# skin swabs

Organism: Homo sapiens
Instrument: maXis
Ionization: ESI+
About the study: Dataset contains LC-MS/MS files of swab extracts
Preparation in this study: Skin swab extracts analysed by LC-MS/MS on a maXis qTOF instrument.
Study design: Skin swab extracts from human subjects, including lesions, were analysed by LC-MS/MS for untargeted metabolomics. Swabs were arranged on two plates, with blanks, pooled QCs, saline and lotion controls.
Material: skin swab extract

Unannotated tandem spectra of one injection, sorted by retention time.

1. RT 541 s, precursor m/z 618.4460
175.1317 100
173.1516 92
115.1117 76
117.0896 75
233.1752 27
231.1951 23
115.0748 19
291.2198 18
407.3004 14
157.1260 10
349.2589 9
159.1333 9
483.3451 7
234.1856 7

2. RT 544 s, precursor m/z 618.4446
117.0900 100
173.1531 77
175.1334 73
115.1112 70
233.1748 35
291.2124 26
115.0746 17
101.0956 13
349.2591 12
407.2950 11
231.1946 11
174.1545 11
176.1365 8
99.0811 5

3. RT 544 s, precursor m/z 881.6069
879.6166 100
795.5209 73
639.4551 72
641.4520 52
639.9298 51
271.1559 48
640.4406 47
190.1132 47
800.0540 46
184.0740 45
640.9470 40
877.7378 39
586.2894 35
308.0193 32

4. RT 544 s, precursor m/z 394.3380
228.1192 100
322.2506 36
80.9491 31
323.2618 25
149.1343 21
229.1204 20
355.0082 18
191.9053 18
227.1157 17
267.2719 13
340.1107 13
349.0496 13
342.2808 12
355.1984 9

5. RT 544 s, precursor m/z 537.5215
282.2814 100
489.8003 59
477.4126 45
284.2935 35
408.7827 35
300.3100 33
299.3073 27
264.8218 22
283.2870 22
115.1127 20
471.7963 19
218.8150 18
379.7761 18
341.0532 17

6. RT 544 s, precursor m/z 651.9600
115.1111 100
173.1538 97
231.1996 50
648.7306 48
235.1824 36
649.4255 35
117.0890 34
648.4306 32
649.5538 32
505.3286 32
429.2797 28
589.5118 27
124.0896 27
291.2293 27

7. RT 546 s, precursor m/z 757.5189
505.1032 100
735.3560 86
426.2760 75
657.9189 74
198.0874 70
85.0639 68
225.0368 66
396.2267 63
263.1683 60
433.9700 60
671.9418 59
655.9401 58
658.4180 57
207.0972 56

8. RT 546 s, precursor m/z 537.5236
537.5309 100
282.2770 97
283.2829 42
299.3009 35
281.2960 33
489.8033 27
318.7894 27
408.7905 27
319.7986 24
365.1737 23
472.8138 21
274.8134 20
471.8054 19
201.8781 18

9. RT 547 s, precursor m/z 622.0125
117.0918 100
175.1338 91
115.1107 59
173.1536 51
233.1768 49
291.2198 31
176.1375 27
101.0957 25
158.1167 16
234.1766 15
231.1946 15
116.1132 15
232.1940 14
407.3122 13

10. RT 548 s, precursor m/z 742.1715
299.0646 100
281.0487 83
503.1116 63
355.0733 43
429.0876 27
241.0956 25
415.0359 24
505.1265 20
411.2769 20
430.0888 20
342.3153 20
326.9655 20
349.2568 19
409.7787 18

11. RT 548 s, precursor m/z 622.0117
117.0910 100
115.1124 56
175.1337 49
233.1764 44
173.1497 38
101.0963 17
291.2139 16
190.9049 16
619.4836 14
174.1536 12
234.1861 11
412.9296 10
115.0737 10
540.0131 9

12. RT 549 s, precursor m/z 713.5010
213.1065 100
215.1952 92
539.3936 92
213.1913 80
651.0287 72
521.7104 68
343.1300 67
544.0469 63
180.1093 62
425.1490 57
292.1341 56
711.1522 56
670.0251 55
453.3480 51

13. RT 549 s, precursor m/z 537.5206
282.2808 100
363.7871 39
489.8076 39
299.3066 29
453.7878 24
471.7912 19
281.2955 17
515.8483 15
534.5926 13
408.7861 12
491.8103 12
535.6152 11
217.0251 10
318.8084 10

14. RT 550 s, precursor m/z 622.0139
117.0902 100
175.1319 36
173.1468 23
233.1743 22
619.9139 21
228.1193 21
215.1625 18
229.1217 17
414.9747 16
399.4018 16
227.9291 15
411.2725 15
159.1331 14
475.9874 14

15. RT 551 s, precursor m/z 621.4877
233.1745 100
550.6330 51
226.1039 48
560.4884 45
173.1522 44
336.2400 39
432.9946 39
176.1400 35
452.9027 34
228.9133 32
411.9738 32
463.3428 32
523.3817 32
580.2172 32

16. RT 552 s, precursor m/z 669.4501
666.9887 100
667.4858 94
173.1516 56
283.2611 34
231.1983 21
115.1088 20
228.1223 19
311.3008 18
388.2820 18
272.1946 17
223.0796 16
158.1053 15
244.1797 14
101.0979 13

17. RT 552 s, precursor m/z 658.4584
173.1544 100
115.1113 83
427.2989 41
101.0981 33
214.1562 31
231.1951 27
347.2781 27
371.2431 26
243.1747 23
117.0880 22
543.3757 21
233.1676 21
234.1761 21
301.2194 20

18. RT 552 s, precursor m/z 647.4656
117.0906 100
173.1544 92
115.1109 73
175.1312 63
233.1737 26
174.1566 16
231.1943 13
407.2933 13
115.0754 11
291.2138 10
116.1172 10
350.2605 10
118.0920 9
99.0826 9

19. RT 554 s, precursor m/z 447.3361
149.0232 100
167.0332 38
98.9832 17
95.0850 11
228.1174 10
115.1088 10
150.0285 9
307.1870 9
343.0036 7
85.1003 7
427.3538 6
233.1788 6
168.0300 6
429.3059 5

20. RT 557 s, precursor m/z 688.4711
173.1532 100
115.1105 76
658.9678 36
97.0991 33
686.8091 28
388.7769 27
686.5246 24
341.2645 22
269.7127 22
331.2365 21
185.1309 21
185.1518 19
522.8693 19
226.1002 18

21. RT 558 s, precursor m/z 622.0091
622.0147 100
269.9385 64
80.9489 55
228.1215 43
558.0319 32
203.1262 28
413.9793 27
619.5445 25
475.9832 25
97.1116 24
288.9262 24
345.9670 23
493.2505 22
564.9872 21

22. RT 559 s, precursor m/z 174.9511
133.9304 100

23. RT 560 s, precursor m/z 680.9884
173.1532 100
115.1167 98
439.2104 91
522.3793 88
496.2766 87
233.1721 76
565.4578 74
193.0475 69
431.3016 69
563.4618 68
678.5293 64
81.0284 61
560.3753 61
269.1709 60

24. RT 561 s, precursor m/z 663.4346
495.2681 100
551.3204 80
439.1986 55
607.3892 54
552.3300 47
327.0767 39
496.2667 38
440.2107 31
646.6412 30
383.1363 27
173.1525 26
115.1127 26
328.0830 21
174.1507 18

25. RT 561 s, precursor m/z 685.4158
115.1103 100
682.5583 54
642.0369 51
683.5826 44
173.1525 42
594.8744 41
210.1651 36
683.5160 35
118.9618 33
682.4971 33
243.1762 31
485.3525 31
373.0809 26
422.3409 25

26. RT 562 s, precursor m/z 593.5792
310.3094 100
327.3370 28
311.3191 26
312.3260 10
236.2329 8
553.4171 6
322.0831 6
461.3729 5
364.1453 5
575.6002 5
255.0369 5
590.7202 5
547.4845 4

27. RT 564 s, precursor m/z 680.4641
663.4522 100
495.2661 44
551.3286 38
664.4480 36
439.1984 35
552.3298 28
607.3961 19
383.1407 17
327.0764 15
440.2055 15
677.4955 13
117.0891 10
175.1352 10
496.2616 8

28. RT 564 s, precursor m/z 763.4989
101.0700 100
98.0680 28
100.1197 16
663.4338 16
101.0956 11
551.3286 11
604.4099 11
664.4521 10
663.5410 9
725.3152 9
679.4594 8
553.3464 8
383.1414 8
300.1783 7

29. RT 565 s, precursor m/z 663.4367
495.2638 100
551.3258 53
439.2031 41
607.3868 33
327.0776 30
383.1378 27
496.2687 23
552.3300 18
608.4015 14
384.1453 10
440.2010 8
328.0765 6

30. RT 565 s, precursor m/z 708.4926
495.2642 100
663.4559 95
439.2013 80
551.3264 78
383.1406 48
607.3863 40
496.2700 39
664.4521 38
608.3919 34
552.3302 33
327.0797 32
173.1516 18
665.4636 16
440.2091 13
